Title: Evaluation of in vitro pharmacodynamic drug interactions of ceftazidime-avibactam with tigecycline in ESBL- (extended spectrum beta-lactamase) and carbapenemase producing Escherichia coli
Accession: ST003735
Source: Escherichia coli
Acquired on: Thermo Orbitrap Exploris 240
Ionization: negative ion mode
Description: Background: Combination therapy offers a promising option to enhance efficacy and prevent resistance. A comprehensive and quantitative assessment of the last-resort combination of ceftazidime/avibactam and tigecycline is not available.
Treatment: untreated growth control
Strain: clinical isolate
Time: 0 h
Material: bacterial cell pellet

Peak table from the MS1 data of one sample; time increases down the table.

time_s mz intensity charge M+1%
81 94.9807 4.5e5 - -
81 166.0545 2.6e5 - -
81 126.0391 9.1e4 - -
81 770.4943 1.7e5 - -
81 245.0294 1.1e5 - -
81 337.1847 8.0e4 - -
82 239.0959 1.5e5 - -
82 292.9461 1.5e5 - -
82 225.1110 1.4e5 - -
82 305.2159 1.4e5 - -
82 694.9879 9.9e4 - -
83 116.9287 1.8e6 - -
83 699.9803 1.8e5 - -
83 136.9913 1.4e5 - -
83 156.9988 1.0e5 - -
83 297.2436 2.8e5 - -
83 353.2167 1.3e5 - -
83 121.0296 1.1e5 - -
83 294.0657 8.0e4 - -
84 297.1531 1.7e6 1 18
84 700.9880 5.0e5 - -
84 263.1289 1.4e5 - -
84 299.2593 1.3e5 - -
84 79.6145 1.2e5 - -
84 315.2544 1.0e5 - -
85 61.0182 2.0e6 - -
85 169.1236 1.4e5 - -
85 674.9706 1.1e5 - -
85 309.1533 1.0e5 - -
85 272.2315 9.4e4 - -
85 171.0679 1.2e6 1 8
85 213.0896 1.2e6 1 11
85 172.0631 1.1e6 - -
85 157.0522 1.0e6 - -
85 225.0896 8.9e5 - -
85 198.0788 7.9e5 1 11
85 252.1005 5.8e5 - -
85 210.0787 4.8e5 - -
85 184.0631 4.7e5 - -
85 237.0896 4.6e5 - -
85 211.0739 4.3e5 - -
85 239.1053 4.2e5 - -
85 212.0944 4.2e5 - -
85 173.0835 4.1e5 - -
85 196.0630 3.6e5 - -
85 223.0740 3.6e5 - -
85 161.0835 3.5e5 - -
85 227.1053 3.5e5 - -
85 174.0788 3.3e5 - -
85 185.0835 2.9e5 - -
85 266.1161 2.8e5 - -
85 214.0736 2.6e5 - -
85 189.0785 2.6e5 - -
85 187.0628 2.5e5 - -
85 243.1001 2.5e5 - -
85 169.0521 2.4e5 - -
85 278.1161 2.3e5 - -
85 240.1005 2.2e5 - -
85 204.0892 2.2e5 - -
85 216.0892 2.2e5 - -
85 305.1271 2.2e5 - -
85 264.1005 2.2e5 - -
85 201.0896 2.0e5 - -
85 291.1115 1.9e5 - -
85 254.1163 1.8e5 - -
85 251.1053 1.8e5 - -
85 279.1115 1.7e5 - -
85 224.0944 1.7e5 - -
85 156.0570 1.6e5 - -
85 158.0726 1.5e5 - -
85 214.1101 1.4e5 - -
85 249.0896 1.4e5 - -
85 160.0518 1.4e5 - -
85 280.1317 1.3e5 - -
85 181.0522 1.1e5 - -
85 253.1208 1.1e5 - -
85 290.1162 1.0e5 - -
85 215.1052 1.0e5 - -
85 222.0788 9.3e4 - -
85 242.1050 9.2e4 - -
85 203.0940 8.5e4 - -
86 356.1722 3.3e5 - -
86 85.9997 1.9e5 - -
86 513.3226 8.6e4 - -
86 660.9560 8.3e4 - -
86 587.3590 9.4e5 1 37
86 329.1528 7.9e5 1 23
86 271.2280 4.2e5 - -
86 467.1415 4.0e5 - -
86 375.1796 2.6e5 - -
86 431.2114 2.0e5 - -
86 499.2371 1.9e5 - -
86 201.1135 1.6e5 - -
86 307.1591 1.5e5 - -
86 131.0715 1.3e5 - -
86 295.2281 1.1e5 - -
86 79.6145 1.1e5 - -
86 405.2037 1.1e5 - -
86 389.1645 1.1e5 - -
86 197.1549 9.4e4 - -
86 391.1537 9.1e4 - -
86 61.9895 9.0e4 - -
86 115.0402 8.4e4 - -
86 297.1711 8.0e4 - -
87 92.0255 9.0e5 - -
87 66.0098 8.8e5 - -
87 159.0679 6.7e5 - -
87 131.0364 6.5e5 - -
87 120.0568 6.3e5 - -
87 132.0569 6.1e5 - -
87 220.1465 5.7e5 1 12
87 130.0412 5.4e5 - -
87 69.0095 4.5e5 - -
87 68.0143 4.5e5 - -
87 134.0361 4.3e5 - -
87 686.9721 4.1e5 - -
87 82.0411 3.8e5 - -
87 90.0098 3.8e5 - -
87 65.9986 3.7e5 - -
87 673.9642 2.8e5 2 76
87 108.0204 2.6e5 - -
87 160.0630 2.3e5 - -
87 161.0472 2.1e5 - -
87 182.0475 2.1e5 - -
87 158.0474 2.1e5 - -
87 95.0251 2.1e5 - -
87 98.0249 2.0e5 - -
87 190.0737 1.9e5 - -
87 291.2002 1.9e5 - -
87 188.0580 1.8e5 - -
87 93.0095 1.6e5 - -
87 87.0088 1.6e5 - -
87 162.0675 1.6e5 - -
87 201.0784 1.4e5 - -
87 277.1845 1.3e5 - -
87 117.0201 1.2e5 - -
87 108.0568 1.1e5 - -
87 146.0725 1.1e5 - -
87 162.9826 9.7e4 - -
87 245.1396 9.1e4 - -
87 323.1689 8.8e4 - -
87 427.1855 8.0e4 - -
88 107.0364 2.2e6 - -
88 145.0521 1.3e6 - -
88 133.0521 1.0e6 - -
88 109.0408 9.6e5 - -
88 91.0302 8.6e5 - -
88 118.0412 6.4e5 - -
88 124.0518 5.3e5 - -
88 147.0678 4.7e5 - -
88 191.1079 3.4e5 - -
88 148.0518 3.1e5 - -
88 82.0299 2.8e5 - -
88 96.0568 2.6e5 - -
88 205.1599 2.3e5 - -
88 123.0566 1.9e5 - -
88 121.0409 1.5e5 - -
88 134.0600 1.4e5 - -
88 135.0678 1.3e5 - -
88 120.0205 1.1e5 - -
88 148.0630 1.1e5 - -
88 121.0292 1.0e5 - -
88 295.1375 8.7e4 - -
88 99.0088 8.5e4 - -
88 269.2124 7.4e5 1 16
88 79.9437 3.7e5 - -
88 688.9842 1.1e5 - -
88 267.1968 8.7e4 - -
89 311.1866 9.6e5 1 21
90 243.1967 6.6e5 1 16
90 241.1811 4.1e5 - -
90 199.1342 2.5e5 - -
90 195.1392 2.5e5 - -
90 155.1079 2.4e5 - -
90 229.1810 1.7e5 - -
90 249.1134 7.2e5 1 16
90 239.1290 7.1e5 1 15
90 270.2076 3.8e5 - -
90 295.1552 1.9e5 - -
90 266.1515 1.4e5 - -
90 313.2388 1.2e5 - -
90 769.5024 9.2e4 - -
90 86.0606 8.6e4 - -
90 341.2701 8.3e4 - -
91 236.0965 5.6e5 - -
91 771.5177 5.3e5 1 44
91 85.9491 2.5e5 - -
91 701.9949 2.2e5 - -
91 182.9888 1.1e5 - -
91 186.0787 1.1e6 - -
91 213.0896 1.0e6 - -
91 171.0679 9.1e5 - -
91 172.0631 8.9e5 - -
91 225.0895 7.3e5 - -
91 198.0787 6.6e5 - -
91 252.1005 6.1e5 - -
91 210.0787 4.8e5 - -
91 237.0896 4.8e5 - -
91 211.0740 4.2e5 - -
91 239.1052 3.5e5 - -
91 196.0630 3.3e5 - -
91 184.0630 3.3e5 - -
91 173.0832 3.2e5 - -
91 205.0732 3.2e5 - -
91 212.0944 3.0e5 - -
91 223.0740 2.8e5 - -
91 175.0628 2.8e5 - -
91 188.0944 2.8e5 - -
91 202.0736 2.7e5 - -
91 183.0678 2.6e5 - -
91 214.0737 2.5e5 - -
91 243.1001 2.3e5 - -
91 169.0522 2.3e5 - -
91 251.1053 2.3e5 - -
91 227.1053 2.2e5 - -
91 117.9288 2.1e5 - -
91 228.0893 2.0e5 - -
91 229.0845 1.6e5 - -
91 787.5491 1.0e5 - -
91 777.5543 9.5e4 - -
91 191.0576 8.0e4 - -
92 91.0303 1.8e6 - -
92 133.0521 1.8e6 - -
92 109.0408 1.8e6 - -
92 130.0412 1.5e6 - -
92 131.0365 1.4e6 - -
92 92.0255 1.3e6 - -
92 157.0522 1.3e6 1 6
92 132.0569 1.3e6 - -
92 163.0628 1.2e6 - -
92 118.0412 1.1e6 - -
92 124.0518 1.1e6 - -
92 120.0569 1.0e6 - -
92 121.0521 1.0e6 - -
92 147.0678 1.0e6 - -
92 159.0678 8.3e5 - -
92 68.0143 7.9e5 - -
92 82.0412 7.8e5 - -
92 116.0256 5.3e5 - -
92 97.0408 5.1e5 - -
92 105.0460 5.0e5 - -
92 148.0518 4.6e5 - -
92 122.0361 4.5e5 - -
92 104.0256 4.5e5 - -
92 144.0569 4.4e5 - -
92 136.0518 4.1e5 - -
92 161.0835 4.1e5 - -
92 138.0675 3.6e5 - -
92 150.0674 3.5e5 - -
92 82.0299 3.4e5 - -
92 174.0787 2.9e5 - -
92 110.0361 2.7e5 - -
92 158.0474 2.6e5 - -
92 177.0784 2.5e5 - -
92 162.0787 2.5e5 - -
92 149.0471 2.3e5 - -
92 707.4875 2.3e5 1 54
92 190.0737 2.1e5 - -
92 187.0627 2.0e5 - -
92 173.0470 1.9e5 - -
92 165.0784 1.3e5 - -
92 187.0739 1.3e5 - -
92 355.1955 1.3e5 - -
92 741.4718 9.6e4 - -
93 79.9438 1.5e6 - -
93 665.4399 1.5e6 1 39
93 255.1240 1.1e6 1 19
93 83.0584 9.1e5 - -
93 99.0201 7.3e5 - -
93 761.5333 5.7e5 1 49
93 69.0095 5.2e5 - -
93 185.1185 5.2e5 - -
93 65.9986 5.1e5 - -
93 759.5173 4.6e5 1 48
93 67.0302 4.6e5 - -
93 277.1446 4.5e5 - -
93 743.4869 4.3e5 1 68
93 687.9800 4.2e5 - -
93 80.0553 4.0e5 - -
93 731.4866 3.9e5 1 55
93 66.0098 3.8e5 - -
93 90.0098 3.6e5 - -
93 279.1602 2.8e5 - -
93 715.0032 2.4e5 - -
93 141.0923 2.0e5 - -
93 249.1532 1.9e5 - -
93 689.4409 1.8e5 1 61
93 469.3650 1.6e5 - -
93 79.0302 1.5e5 - -
93 679.4562 1.4e5 - -
93 715.4557 1.3e5 - -
93 77.0532 1.2e5 - -
93 79.7199 1.1e5 - -
93 247.1375 1.1e5 - -
93 719.7499 8.5e4 - -
93 76.8292 8.4e4 - -
93 763.5126 1.3e6 1 42
93 845.6573 8.1e5 1 77
93 789.5284 7.8e5 1 49
93 761.4973 7.3e5 1 42
93 663.4240 4.9e5 1 34
93 705.4709 3.2e5 1 44
93 213.1498 2.1e5 - -
93 637.4081 1.9e5 - -
93 341.1794 1.4e5 - -
94 209.1549 1.6e6 1 12
94 735.4815 1.0e6 1 42
94 200.9995 7.3e5 - -
94 215.1654 6.0e5 - -
94 645.4497 5.3e5 - -
94 671.4652 3.4e5 - -
94 273.1346 3.2e5 - -
94 327.1638 3.0e5 - -
94 75.0088 1.4e5 - -
95 269.1396 1.3e6 1 19
95 194.9739 1.1e6 - -
95 206.9600 7.1e5 - -
95 700.4874 6.6e5 - -
95 275.1403 6.6e5 - -
95 728.5233 6.6e5 1 44
95 201.1499 5.0e5 - -
95 712.4921 4.5e5 1 72
95 241.1448 3.8e5 - -
95 499.2372 3.5e5 - -
95 321.1378 3.5e5 - -
95 740.5234 3.4e5 1 45
95 79.3906 3.2e5 - -
95 257.1396 3.1e5 - -
95 267.0907 2.8e5 - -
95 285.1345 2.5e5 - -
95 325.1659 2.2e5 - -
95 256.1920 2.2e5 - -
95 201.9510 2.0e5 - -
95 684.4593 1.7e5 - -
95 710.4755 1.6e5 1 62
95 256.1556 1.3e5 - -
95 382.1091 1.3e5 - -
95 745.5579 1.1e5 - -
95 281.1760 1.0e5 - -
95 287.2228 9.2e4 - -
95 149.9449 2.1e6 - -
95 177.0923 2.0e6 - -
95 634.4454 2.0e6 1 37
95 205.8673 2.0e6 - -
95 130.9314 1.9e6 - -
95 163.0767 1.8e6 - -
95 187.1342 1.8e6 - -
95 163.0403 1.8e6 1 9
95 125.9004 1.4e6 - -
95 672.4548 1.4e6 - -
95 357.0219 1.4e6 2 46
95 228.1607 1.3e6 - -
95 237.1135 1.3e6 - -
95 103.9568 1.3e6 - -
95 482.2610 1.2e6 - -
95 197.0821 1.2e6 - -
95 85.0296 1.2e6 - -
95 181.0179 1.2e6 - -
95 259.1090 1.1e6 - -
95 101.0245 1.0e6 - -
95 377.1644 9.8e5 - -
95 159.1029 9.2e5 - -
95 156.1032 9.2e5 - -
95 125.8992 9.2e5 - -
95 227.1291 8.9e5 - -
95 207.0123 8.6e5 - -
95 691.5109 8.3e5 1 27
95 351.1855 8.1e5 - -
95 183.1029 7.6e5 - -
95 266.0746 7.3e5 - -
95 685.4630 7.2e5 - -
95 632.4298 7.0e5 1 40
95 336.7761 7.0e5 - -
95 327.8104 6.6e5 - -
95 155.0716 6.6e5 - -
95 658.4406 6.5e5 2 84
95 227.0927 6.0e5 - -
95 216.9945 6.0e5 - -
95 213.1135 5.9e5 - -
95 105.9550 5.9e5 - -
95 674.4767 5.8e5 - -
95 169.0872 5.6e5 - -
95 196.9721 5.4e5 - -
95 704.4871 5.4e5 1 33
95 187.0978 5.4e5 - -
95 248.0802 5.2e5 - -
95 199.0978 5.2e5 - -
95 338.7741 5.0e5 - -
95 127.8975 4.9e5 - -
95 251.0594 4.8e5 - -
95 207.8656 4.8e5 - -
95 334.7781 4.4e5 - -
95 325.8123 4.2e5 - -
95 211.0978 4.1e5 - -
95 285.1822 4.1e5 - -
95 730.5390 4.1e5 1 64
95 292.8020 3.9e5 - -
95 221.1185 3.6e5 - -
95 76.6114 3.4e5 - -
95 143.0716 3.4e5 - -
